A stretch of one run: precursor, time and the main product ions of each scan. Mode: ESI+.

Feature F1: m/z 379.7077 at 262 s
344.181 [1196]
342.174 [406]
326.171 [770]
316.165 [441]
288.168 [356]
273.163 [491]
268.165 [1733]
247.123 [412]
246.127 [895]
245.128 [4904]
229.118 [1609]
227.102 [3049]
219.144 [324]
218.137 [1293]
217.133 [9999]
200.109 [403]
199.105 [3078]
197.130 [565]
183.111 [1802]
171.112 [2090]
169.133 [1495]
169.096 [1474]
143.116 [1815]
141.100 [1097]
121.088 [339]
120.078 [1817]
118.086 [1918]

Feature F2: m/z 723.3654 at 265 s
682.853 [2240]
674.354 [2084]
673.341 [2690]
528.277 [3342]
527.279 [9999]
485.746 [2434]
431.229 [2123]
430.225 [3354]
428.226 [2033]
397.162 [2898]
395.226 [2685]
380.169 [3276]
363.177 [2267]
360.196 [2162]
326.215 [2429]
323.168 [3928]
296.164 [2734]
278.146 [2634]
269.104 [3933]
245.128 [4467]
230.117 [2084]
229.159 [2223]
226.118 [6293]
217.132 [4172]
212.139 [2066]
205.118 [4841]
183.149 [4072]
173.128 [1938]

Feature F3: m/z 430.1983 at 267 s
430.196 [1802]
423.193 [1514]
407.690 [1012]
381.659 [1012]
381.164 [2457]
380.663 [9999]
379.192 [789]
365.677 [978]
358.654 [656]
330.138 [2104]
317.144 [832]
316.143 [1903]
310.661 [792]
310.160 [3286]
309.132 [975]
307.133 [687]
287.157 [1649]
261.128 [1028]
245.125 [1049]
244.126 [690]
229.120 [765]
226.150 [631]
217.135 [839]
201.121 [635]
199.108 [641]
169.133 [792]
167.082 [873]
129.101 [1260]

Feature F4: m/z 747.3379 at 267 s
747.341 [9516]
488.289 [571]
357.111 [4128]
329.116 [690]
260.056 [400]
245.169 [1509]
244.165 [9999]
244.129 [351]
232.064 [569]
229.157 [422]
226.154 [1014]
217.129 [331]
147.112 [816]
129.101 [690]

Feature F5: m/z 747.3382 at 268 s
747.339 [9999]
745.391 [282]
640.330 [323]
622.034 [582]
568.243 [301]
546.306 [276]
488.280 [550]
428.214 [506]
358.113 [715]
357.113 [3613]
341.178 [316]
329.109 [315]
316.182 [280]
314.176 [338]
260.063 [466]
246.172 [288]
245.167 [1234]
245.134 [402]
244.165 [8969]
232.066 [513]
230.108 [323]
229.153 [562]
227.138 [301]
226.156 [1889]
217.133 [472]
215.138 [282]
211.144 [399]
147.112 [1389]

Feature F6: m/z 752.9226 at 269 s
654.365 [1195]
653.363 [2949]
639.350 [1003]
638.351 [1965]
636.343 [1044]
635.350 [1418]
541.285 [533]
540.278 [967]
537.304 [1330]
523.271 [637]
522.264 [1059]
454.246 [762]
453.245 [3476]
425.249 [1058]
409.242 [961]
391.238 [572]
357.190 [507]
341.160 [757]
340.160 [3462]
331.159 [515]
316.187 [1133]
312.171 [556]
308.195 [537]
244.128 [654]
229.154 [550]
226.117 [1484]
216.142 [1082]
215.139 [9999]

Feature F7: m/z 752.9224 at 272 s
654.365 [923]
653.362 [2325]
639.350 [748]
638.350 [1863]
636.339 [660]
635.347 [1043]
620.344 [634]
610.357 [502]
541.289 [461]
540.275 [585]
537.305 [947]
523.270 [584]
522.268 [709]
519.292 [442]
454.246 [615]
453.246 [2514]
425.251 [1274]
409.240 [569]
357.187 [632]
341.166 [786]
340.161 [3667]
316.182 [889]
308.192 [649]
230.114 [765]
226.118 [2048]
216.143 [991]
215.139 [9999]
173.128 [680]

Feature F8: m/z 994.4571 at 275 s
994.454 [4357]
880.395 [968]
879.386 [2097]
878.399 [1584]
620.275 [1979]
619.274 [7016]
618.288 [4582]
602.255 [901]
601.258 [1440]
591.278 [2309]
590.295 [1000]
574.264 [606]
573.263 [1150]
506.190 [2361]
505.202 [2654]
490.270 [663]
489.269 [1844]
488.181 [810]
478.192 [876]
460.179 [628]
377.189 [2663]
376.186 [9999]
359.123 [1427]
358.135 [2147]
279.133 [1133]
262.126 [1135]
261.122 [7992]
233.129 [2539]

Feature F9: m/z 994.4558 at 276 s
994.452 [3623]
880.398 [828]
879.393 [2717]
878.402 [1022]
620.278 [1224]
619.277 [5854]
618.288 [3715]
602.254 [833]
601.262 [1692]
592.286 [1241]
591.280 [1714]
590.299 [1020]
584.231 [981]
573.265 [790]
506.194 [1590]
505.202 [2209]
489.268 [2304]
488.178 [669]
478.195 [673]
377.189 [2688]
376.185 [9999]
359.117 [1399]
358.136 [1705]
280.136 [738]
279.137 [1116]
262.126 [828]
261.122 [6367]
233.128 [2153]

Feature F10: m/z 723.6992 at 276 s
682.361 [1964]
673.335 [2446]
623.808 [3291]
534.271 [1943]
528.283 [2500]
527.280 [9999]
485.234 [2064]
428.219 [2795]
410.207 [3459]
397.168 [4148]
395.227 [1997]
377.217 [2494]
367.235 [2494]
365.218 [2098]
363.174 [6093]
323.171 [6352]
296.161 [2619]
278.150 [2734]
269.108 [3276]
244.132 [1910]
229.155 [2010]
226.119 [3525]
217.132 [2888]
215.142 [1957]
205.119 [3325]
195.114 [1991]
120.081 [5893]
115.088 [2707]

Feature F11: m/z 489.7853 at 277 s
454.243 [2563]
453.243 [3796]
437.215 [1564]
427.194 [1022]
426.246 [994]
425.248 [2226]
408.228 [1348]
341.163 [1448]
341.140 [1005]
340.160 [9130]
332.162 [967]
327.201 [906]
326.207 [5424]
312.165 [906]
263.138 [2325]
247.152 [1332]
243.109 [1348]
230.162 [1133]
229.154 [9999]
226.119 [8407]
195.114 [1182]
183.148 [1249]
173.129 [4426]
134.070 [1658]
132.086 [950]
116.068 [2597]
115.087 [1867]
98.059 [906]

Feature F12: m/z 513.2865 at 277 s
486.266 [725]
473.293 [586]
472.290 [1915]
456.269 [1075]
455.264 [4008]
428.272 [506]
427.270 [1977]
375.239 [559]
359.211 [429]
358.212 [1099]
355.161 [544]
343.185 [873]
342.181 [4167]
314.186 [440]
246.118 [1279]
245.114 [9999]
233.164 [553]
227.102 [748]
218.138 [378]
217.133 [3083]
209.091 [724]
199.143 [826]
195.112 [1394]
181.097 [589]
171.149 [2663]
167.118 [569]
126.055 [745]
120.080 [2339]

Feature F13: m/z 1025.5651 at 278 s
1025.564 [6982]
829.436 [1072]
828.433 [4462]
827.430 [9999]
783.465 [441]
782.464 [1788]
781.460 [4274]
682.394 [436]
654.406 [360]
653.403 [828]
584.328 [925]
583.324 [3313]
555.329 [314]
486.269 [315]
472.292 [310]
455.265 [1064]
373.172 [578]
355.161 [368]
342.182 [848]
245.113 [615]

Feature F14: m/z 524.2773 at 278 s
509.246 [792]
508.241 [2048]
486.270 [925]
480.259 [1229]
472.288 [2602]
456.269 [1586]
455.265 [2893]
427.270 [1514]
426.708 [738]
426.215 [1011]
425.710 [4067]
425.207 [8100]
395.158 [734]
377.186 [1461]
376.681 [3569]
358.210 [802]
343.186 [1406]
342.181 [3032]
246.119 [1261]
245.113 [9999]
217.134 [2351]
209.094 [1124]
199.143 [1672]
197.129 [988]
195.112 [1384]
171.149 [6933]
169.135 [735]
120.080 [1726]

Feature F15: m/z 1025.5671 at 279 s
1025.565 [6835]
829.435 [1127]
828.432 [4257]
827.429 [9999]
783.467 [480]
782.463 [1721]
781.460 [4035]
682.396 [410]
654.404 [374]
653.402 [920]
584.328 [1108]
583.323 [3420]
555.330 [334]
486.270 [396]
472.293 [409]
455.265 [1066]
373.170 [563]
356.146 [312]
355.162 [362]
342.181 [904]
245.115 [579]

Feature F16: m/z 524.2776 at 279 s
508.241 [1648]
487.278 [804]
486.272 [1216]
480.253 [1199]
472.286 [1465]
456.271 [1175]
455.265 [3811]
427.265 [947]
426.213 [2147]
425.709 [2158]
425.212 [8383]
376.679 [2524]
358.214 [1521]
355.161 [938]
343.184 [926]
342.182 [4265]
247.121 [788]
246.115 [1034]
245.115 [8832]
229.155 [3120]
217.131 [3469]
199.144 [2092]
195.112 [1902]
171.148 [9999]
167.116 [1192]
126.055 [1032]
120.080 [2624]
98.060 [1056]

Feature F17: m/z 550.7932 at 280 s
400.207 [349]
399.199 [861]
366.219 [454]
365.219 [2074]
338.225 [740]
337.223 [3957]
263.137 [1109]
252.133 [1737]
245.128 [1589]
240.170 [791]
236.146 [539]
235.141 [2016]
231.117 [1071]
230.113 [9999]
217.133 [2304]
213.087 [1730]
183.148 [2446]
155.082 [2287]
136.075 [2593]
133.061 [511]
127.086 [317]

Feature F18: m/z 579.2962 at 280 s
535.216 [443]
534.217 [1852]
516.207 [1053]
490.222 [470]
437.170 [678]
375.200 [856]
350.130 [569]
332.129 [490]
314.145 [676]
309.140 [1097]
267.133 [460]
263.142 [510]
256.127 [889]
238.114 [624]
235.108 [782]
230.159 [1538]
229.155 [9999]
212.101 [1377]
207.112 [725]
185.091 [848]
184.108 [1031]
183.148 [1318]
169.102 [767]
167.078 [860]
141.101 [755]
132.100 [488]
120.080 [1065]
86.096 [484]

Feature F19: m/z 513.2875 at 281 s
486.271 [748]
473.296 [523]
472.292 [1846]
456.269 [981]
455.266 [3877]
428.274 [487]
427.270 [2031]
375.241 [456]
359.219 [393]
358.211 [1215]
343.185 [1048]
342.181 [4209]
314.189 [508]
306.146 [486]
246.119 [1095]
245.116 [9999]
233.164 [548]
227.102 [742]
218.136 [493]
217.133 [2722]
209.093 [581]
199.143 [531]
195.112 [1656]
181.097 [604]
171.150 [2697]
167.117 [731]
126.054 [991]
120.080 [2197]

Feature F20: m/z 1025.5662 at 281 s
1025.561 [6791]
829.438 [1025]
828.430 [4419]
827.429 [9999]
810.409 [315]
783.464 [530]
782.462 [2071]
781.459 [4509]
682.396 [469]
654.403 [366]
653.402 [823]
585.335 [306]
584.325 [1060]
583.324 [3388]
555.337 [384]
472.299 [415]
455.268 [887]
373.172 [718]
355.159 [438]
342.182 [762]
245.114 [457]

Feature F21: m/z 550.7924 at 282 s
484.291 [385]
400.204 [321]
399.204 [1142]
366.223 [312]
365.219 [2512]
338.227 [922]
337.223 [4274]
268.167 [333]
263.140 [930]
252.135 [1603]
245.128 [1561]
240.170 [1061]
236.147 [345]
235.144 [2230]
233.126 [325]
231.117 [1115]
230.114 [9999]
218.139 [431]
217.133 [2301]
213.087 [2178]
183.149 [2510]
155.081 [2571]
137.076 [347]
136.076 [2462]
133.060 [409]
127.087 [330]
120.082 [355]

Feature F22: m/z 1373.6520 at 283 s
1373.658 [9999]
1357.631 [275]
1356.636 [329]
1146.507 [601]
1145.512 [1124]
1086.538 [551]
936.422 [726]
935.420 [3152]
934.413 [6557]
917.411 [455]
916.403 [1706]
907.411 [276]
906.423 [743]
822.332 [580]
821.326 [1277]
803.323 [412]
755.393 [453]
647.302 [665]
619.273 [385]
601.270 [289]
554.338 [311]
553.334 [1122]
534.221 [1098]
441.254 [1184]
440.251 [6288]
423.221 [324]
229.155 [2203]
212.103 [1050]

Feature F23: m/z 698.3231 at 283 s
647.297 [436]
575.314 [441]
555.265 [464]
554.768 [810]
534.221 [1048]
462.232 [913]
441.251 [413]
440.250 [1601]
343.195 [359]
309.142 [488]
288.119 [1249]
230.157 [1398]
229.154 [9999]
218.088 [352]
217.082 [3515]
212.103 [1435]
195.074 [328]
189.087 [1405]
185.093 [663]
184.108 [344]
183.148 [536]
171.076 [393]
167.081 [859]
157.098 [439]
120.079 [426]

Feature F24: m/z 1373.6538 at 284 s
1373.656 [9999]
1146.523 [506]
1145.514 [731]
1086.549 [430]
937.422 [370]
936.409 [900]
935.415 [3664]
934.413 [8598]
917.415 [660]
916.405 [1717]
906.426 [555]
898.396 [377]
822.336 [724]
821.335 [1099]
755.398 [684]
718.345 [536]
706.293 [383]
648.304 [484]
647.298 [747]
619.263 [544]
603.253 [466]
554.331 [420]
553.331 [1043]
534.217 [1451]
441.250 [1015]
440.248 [6518]
229.156 [3557]
212.103 [1184]

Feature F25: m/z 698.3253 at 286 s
662.184 [553]
640.239 [690]
555.269 [810]
554.756 [956]
534.220 [1163]
516.207 [542]
462.225 [1103]
440.251 [1356]
437.179 [482]
314.146 [547]
310.148 [713]
309.143 [824]
288.123 [1252]
244.128 [971]
235.107 [668]
230.158 [929]
229.152 [9999]
218.084 [748]
217.081 [4089]
215.142 [1024]
212.102 [1493]
189.085 [956]
185.092 [729]
183.149 [574]
171.075 [679]
167.082 [818]
144.062 [516]
129.065 [518]

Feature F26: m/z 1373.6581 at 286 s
1373.655 [9999]
1146.509 [662]
1145.512 [1267]
1086.554 [800]
1031.485 [635]
936.445 [561]
936.392 [669]
935.412 [2087]
934.416 [9081]
917.411 [1019]
916.403 [2477]
906.432 [1092]
822.342 [951]
821.329 [1399]
647.298 [575]
646.221 [561]
624.240 [1307]
601.257 [827]
594.329 [524]
554.328 [854]
553.330 [464]
534.227 [1055]
442.247 [682]
441.257 [2195]
440.253 [7094]
332.168 [528]
229.152 [2544]
212.103 [1418]

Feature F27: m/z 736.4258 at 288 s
639.349 [373]
638.353 [742]
620.344 [404]
537.299 [364]
440.254 [660]
423.236 [309]
410.213 [551]
409.243 [513]
360.188 [1086]
326.214 [367]
312.194 [600]
309.151 [302]
308.195 [302]
245.128 [762]
229.156 [576]
228.134 [546]
226.117 [386]
217.133 [734]
214.133 [788]
213.125 [9999]
212.105 [484]
211.143 [410]
200.141 [1163]
197.128 [412]
185.165 [389]
167.087 [350]
136.077 [552]
116.072 [415]

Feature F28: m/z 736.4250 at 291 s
622.040 [522]
620.337 [1187]
574.266 [657]
541.300 [540]
523.256 [1037]
409.242 [611]
408.192 [682]
361.197 [1037]
360.192 [2832]
344.174 [608]
326.203 [768]
313.192 [576]
309.163 [536]
278.149 [561]
263.138 [1389]
245.129 [3176]
230.113 [881]
229.162 [995]
229.105 [1176]
217.132 [1376]
214.129 [1549]
213.123 [9999]
211.143 [1155]
200.139 [807]
185.164 [1539]
136.078 [601]
116.071 [743]
110.070 [665]

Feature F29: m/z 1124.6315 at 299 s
1124.631 [9169]
928.506 [1334]
927.501 [4951]
926.498 [9999]
783.469 [504]
782.461 [2173]
781.461 [5214]
682.392 [476]
654.406 [338]
653.403 [848]
585.330 [429]
584.327 [1100]
583.324 [3413]
555.330 [308]
472.289 [307]
472.241 [1020]
455.266 [1038]
454.232 [475]
344.181 [918]
342.181 [761]

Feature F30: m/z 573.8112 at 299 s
555.324 [1567]
486.272 [1726]
475.745 [2301]
475.242 [4714]
474.742 [9999]
472.292 [3042]
456.269 [1948]
455.266 [5414]
427.269 [2859]
426.716 [1781]
426.216 [2566]
425.213 [1380]
358.210 [1380]
344.180 [4458]
342.182 [4450]
326.170 [1645]
247.129 [1163]
245.128 [4436]
229.119 [2318]
227.103 [5375]
217.132 [3423]
209.091 [1146]
199.144 [3332]
199.107 [4526]
195.113 [1404]
171.149 [7704]
120.080 [2143]
118.088 [1150]

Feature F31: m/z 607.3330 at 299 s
594.316 [623]
582.327 [511]
581.342 [915]
562.266 [601]
476.246 [536]
408.184 [585]
399.201 [816]
366.215 [713]
365.216 [2422]
342.185 [495]
337.220 [4641]
268.163 [880]
261.124 [778]
252.134 [1888]
245.128 [1975]
231.111 [588]
230.115 [9999]
229.148 [835]
217.131 [1429]
214.161 [543]
214.090 [578]
213.160 [2824]
213.085 [1664]
185.164 [1969]
183.150 [2110]
155.083 [1047]
147.075 [610]
136.077 [1439]

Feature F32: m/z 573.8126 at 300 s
566.294 [1570]
555.329 [2079]
486.270 [2068]
475.745 [3510]
475.243 [7895]
474.744 [9999]
472.295 [5307]
456.267 [2771]
455.265 [7675]
454.233 [1604]
427.265 [3156]
426.718 [2463]
426.217 [4065]
358.211 [2551]
344.182 [8139]
342.179 [6220]
326.168 [2154]
245.128 [4443]
229.116 [3195]
227.103 [5507]
217.134 [4672]
209.091 [1778]
199.143 [5624]
199.107 [8036]
195.111 [2927]
171.149 [9462]
167.117 [2297]
120.081 [3488]

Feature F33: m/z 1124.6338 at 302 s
1124.632 [9096]
928.500 [1606]
927.501 [4733]
926.496 [9999]
909.482 [347]
827.434 [309]
783.471 [559]
782.464 [2485]
781.461 [5283]
682.392 [533]
654.404 [373]
653.405 [803]
585.327 [418]
584.326 [1171]
583.325 [4004]
555.332 [421]
472.291 [480]
472.239 [899]
456.268 [381]
455.265 [954]
454.223 [520]
344.182 [1339]
342.181 [850]

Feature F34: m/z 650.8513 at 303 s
609.336 [1082]
594.324 [1164]
560.310 [698]
408.190 [549]
399.200 [574]
366.221 [590]
365.221 [1855]
337.223 [3620]
301.196 [748]
300.193 [2440]
255.175 [997]
252.133 [1565]
245.129 [995]
244.127 [720]
233.129 [810]
231.118 [986]
230.113 [9999]
217.133 [1306]
213.084 [2154]
202.126 [560]
201.123 [5654]
183.147 [1500]
173.128 [3161]
156.084 [611]
155.082 [1226]
136.072 [648]
120.079 [720]
115.087 [567]

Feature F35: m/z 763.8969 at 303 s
759.411 [528]
656.319 [1533]
610.339 [720]
609.339 [1456]
477.066 [489]
447.688 [558]
365.220 [2246]
360.190 [955]
337.230 [782]
326.210 [624]
286.132 [489]
282.107 [628]
263.145 [562]
252.134 [632]
245.131 [2546]
244.130 [9999]
231.115 [778]
230.113 [1587]
227.113 [690]
226.126 [878]
222.119 [474]
217.135 [1276]
215.157 [501]
205.101 [528]
147.071 [1594]
136.075 [716]
118.085 [478]
86.094 [551]

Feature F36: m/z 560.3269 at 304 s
555.326 [3618]
486.272 [2005]
473.293 [1886]
472.290 [4951]
456.265 [2430]
455.264 [9999]
427.269 [4191]
358.208 [3008]
344.185 [6186]
343.178 [2298]
342.180 [9037]
326.171 [2539]
292.164 [1551]
247.127 [2405]
245.126 [7875]
229.117 [4936]
227.102 [8393]
217.133 [4768]
209.093 [2351]
199.145 [2607]
199.105 [4238]
197.126 [1479]
195.111 [3130]
183.110 [1788]
171.149 [7367]
126.054 [1852]
120.079 [5722]
118.083 [1743]

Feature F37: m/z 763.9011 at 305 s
761.368 [892]
759.421 [745]
656.348 [1028]
656.311 [1246]
609.339 [2556]
515.301 [1278]
514.292 [1164]
366.226 [751]
365.222 [2585]
337.221 [1023]
317.135 [789]
263.130 [1175]
250.118 [2051]
245.129 [3020]
244.127 [9999]
230.111 [1409]
229.151 [2372]
217.134 [1599]
215.140 [827]
213.119 [816]
213.089 [1501]
211.139 [1474]
208.110 [794]
199.073 [1012]
183.141 [740]
159.096 [827]
147.076 [2301]
129.103 [718]

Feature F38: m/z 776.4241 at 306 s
726.406 [821]
725.415 [1301]
708.406 [772]
707.406 [1311]
682.404 [597]
626.347 [870]
584.321 [1268]
583.320 [3708]
527.288 [744]
496.313 [962]
472.290 [1173]
455.274 [1782]
427.275 [707]
395.272 [769]
342.183 [965]
337.221 [864]
296.199 [1332]
246.115 [1575]
245.114 [9999]
244.128 [2218]
230.115 [1638]
229.154 [1451]
217.134 [710]
209.089 [906]
198.134 [689]
197.128 [1121]
171.147 [612]
169.129 [652]

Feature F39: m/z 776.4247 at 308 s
726.433 [929]
725.428 [2138]
708.404 [629]
707.411 [1233]
626.356 [1166]
608.339 [622]
584.332 [1070]
583.327 [4172]
555.328 [633]
472.294 [668]
455.273 [1118]
430.231 [633]
427.276 [562]
367.269 [572]
355.162 [726]
331.160 [759]
298.172 [711]
296.199 [1904]
246.117 [1255]
245.114 [9999]
244.132 [680]
231.116 [566]
230.114 [2348]
217.138 [640]
209.090 [624]
197.127 [1175]
169.132 [989]
120.083 [815]

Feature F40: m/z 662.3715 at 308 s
622.026 [1013]
593.369 [571]
583.328 [2044]
556.321 [558]
555.336 [1006]
496.314 [2058]
473.296 [609]
472.299 [703]
455.274 [502]
427.272 [596]
398.246 [527]
397.243 [2402]
369.247 [656]
356.144 [516]
342.184 [886]
299.176 [580]
298.178 [1918]
297.187 [614]
296.197 [1830]
246.117 [873]
245.115 [9999]
230.112 [685]
227.109 [547]
217.131 [513]
197.129 [812]
195.112 [632]
171.108 [531]
148.059 [491]

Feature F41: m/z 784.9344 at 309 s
725.411 [4638]
708.404 [1462]
707.415 [1567]
682.403 [1546]
680.234 [1229]
627.343 [1208]
626.350 [2854]
584.334 [2231]
583.326 [2810]
496.316 [1440]
455.271 [1313]
427.272 [1172]
426.227 [1250]
355.165 [1369]
342.183 [2013]
332.159 [1448]
331.165 [3071]
296.196 [3637]
246.113 [2125]
245.114 [9999]
230.113 [6410]
229.154 [1468]
211.142 [1116]
199.106 [1660]
198.133 [1172]
197.128 [1349]
195.074 [1200]
181.095 [1808]

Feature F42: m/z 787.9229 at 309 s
725.406 [998]
707.402 [975]
644.008 [1426]
628.338 [882]
622.034 [1250]
584.332 [859]
583.341 [1426]
527.268 [1063]
497.331 [1209]
395.268 [847]
355.156 [987]
344.183 [1694]
342.183 [1396]
332.170 [1162]
331.167 [1974]
326.198 [876]
314.142 [900]
312.151 [859]
296.217 [1005]
246.116 [1793]
245.115 [9999]
230.117 [5649]
229.153 [1092]
217.130 [1501]
197.131 [1810]
155.082 [940]
120.080 [958]
119.081 [864]

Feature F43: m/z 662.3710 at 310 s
622.026 [489]
593.364 [584]
584.321 [629]
583.323 [2646]
497.314 [505]
496.314 [1404]
472.289 [554]
468.320 [580]
456.271 [643]
455.267 [1345]
427.268 [738]
398.245 [568]
397.244 [2120]
369.243 [565]
342.185 [1582]
298.176 [2071]
297.192 [820]
296.198 [698]
246.116 [1009]
245.112 [9999]
229.153 [549]
227.103 [529]
217.131 [510]
209.091 [672]
199.109 [672]
169.134 [700]
120.079 [1044]
101.066 [656]

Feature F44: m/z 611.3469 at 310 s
584.326 [676]
583.323 [2026]
555.321 [633]
554.341 [523]
492.312 [523]
486.279 [537]
472.290 [771]
456.262 [585]
455.261 [1207]
427.278 [859]
395.263 [899]
367.267 [684]
358.212 [667]
356.145 [605]
342.181 [1893]
314.186 [560]
297.198 [1326]
296.198 [1326]
246.116 [870]
245.114 [9999]
229.150 [695]
227.104 [526]
217.131 [845]
209.092 [811]
208.105 [531]
197.126 [2671]
169.132 [1557]
120.080 [1300]

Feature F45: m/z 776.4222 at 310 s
726.403 [699]
725.427 [2275]
708.407 [884]
707.409 [923]
682.394 [696]
626.345 [1036]
584.325 [1683]
583.323 [2990]
455.265 [1599]
429.210 [668]
428.214 [1411]
395.270 [727]
342.179 [680]
331.161 [584]
302.143 [708]
296.199 [1791]
246.116 [2531]
245.112 [9999]
233.166 [588]
230.114 [1587]
229.152 [840]
215.158 [752]
215.134 [608]
211.141 [604]
197.127 [2119]
195.111 [748]
148.059 [884]
101.076 [580]

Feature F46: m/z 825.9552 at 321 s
726.417 [1711]
725.425 [4353]
708.403 [1014]
707.409 [4135]
627.352 [1601]
626.352 [1461]
584.329 [1932]
583.327 [5532]
580.353 [1195]
555.331 [1817]
496.308 [1867]
486.271 [1150]
455.262 [1813]
427.264 [1099]
395.264 [1606]
345.185 [1114]
344.182 [9999]
342.178 [1064]
331.165 [3535]
313.158 [1029]
296.196 [2103]
247.135 [1903]
245.126 [1009]
230.115 [2656]
229.117 [1315]
227.101 [4262]
199.105 [2505]
197.130 [1089]

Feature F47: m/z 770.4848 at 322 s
770.480 [723]
743.369 [562]
672.292 [562]
623.297 [538]
622.026 [776]
583.263 [524]
564.315 [553]
528.283 [606]
527.273 [950]
474.268 [1706]
473.272 [9999]
412.182 [684]
377.245 [723]
376.213 [674]
360.189 [785]
358.167 [519]
342.184 [611]
337.219 [519]
324.197 [684]
282.211 [810]
279.169 [936]
263.133 [693]
245.122 [1169]
217.126 [587]
215.128 [592]
199.145 [1688]
197.129 [970]
86.058 [679]

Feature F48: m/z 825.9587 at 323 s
726.417 [1526]
725.417 [3554]
708.411 [745]
707.402 [971]
626.348 [1315]
624.370 [673]
608.347 [714]
584.322 [1189]
583.323 [3864]
497.315 [720]
455.272 [1654]
454.230 [777]
397.248 [967]
395.263 [985]
345.185 [875]
344.182 [9999]
342.184 [1187]
331.159 [2390]
298.176 [1207]
297.198 [843]
296.195 [1858]
268.203 [690]
245.129 [720]
230.115 [2184]
229.114 [1424]
227.101 [2837]
199.108 [1871]
197.126 [788]

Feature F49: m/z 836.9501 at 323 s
836.948 [1960]
821.420 [1099]
726.420 [2527]
725.410 [3686]
707.412 [2854]
626.345 [1066]
608.333 [1865]
585.319 [1221]
584.328 [1943]
583.322 [2054]
527.296 [1066]
397.246 [1571]
395.268 [1427]
345.184 [1177]
344.183 [9999]
342.188 [1521]
331.163 [2605]
298.179 [1693]
296.196 [3364]
280.169 [1327]
244.124 [1116]
230.112 [6581]
229.117 [1144]
227.103 [8974]
199.107 [2082]
197.124 [1749]
169.132 [1188]
119.078 [1421]

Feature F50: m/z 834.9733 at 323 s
726.413 [1466]
725.419 [4328]
708.411 [1087]
707.406 [1559]
671.869 [969]
626.354 [2040]
584.322 [1420]
583.328 [3081]
555.316 [918]
496.311 [1104]
486.277 [948]
455.261 [1559]
409.201 [851]
395.269 [868]
345.189 [1251]
344.180 [9999]
342.184 [856]
331.161 [2258]
298.175 [902]
296.195 [1593]
245.112 [1581]
230.111 [4516]
229.117 [1125]
228.105 [944]
227.105 [2959]
213.086 [952]
199.108 [1087]
197.130 [1142]

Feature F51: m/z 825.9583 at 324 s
726.424 [1131]
725.418 [4958]
707.407 [2226]
682.395 [1329]
626.349 [2741]
608.343 [1089]
585.324 [1142]
584.324 [2362]
583.322 [7592]
496.314 [1595]
486.260 [1163]
472.292 [1301]
455.261 [1865]
395.260 [1716]
379.241 [1085]
345.183 [2517]
344.181 [9999]
342.179 [1798]
331.159 [1819]
298.175 [1106]
296.198 [3708]
247.129 [1504]
230.112 [3606]
229.123 [2256]
227.102 [7675]
199.108 [2280]
197.130 [1975]
169.136 [1968]

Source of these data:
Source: Staphylococcus aureus
Mass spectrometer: impact
Method: positive polarity, MS2
Strain: TCH1516
Medium: RPMI + 10% LB
Time: 4.0 h
Dataset: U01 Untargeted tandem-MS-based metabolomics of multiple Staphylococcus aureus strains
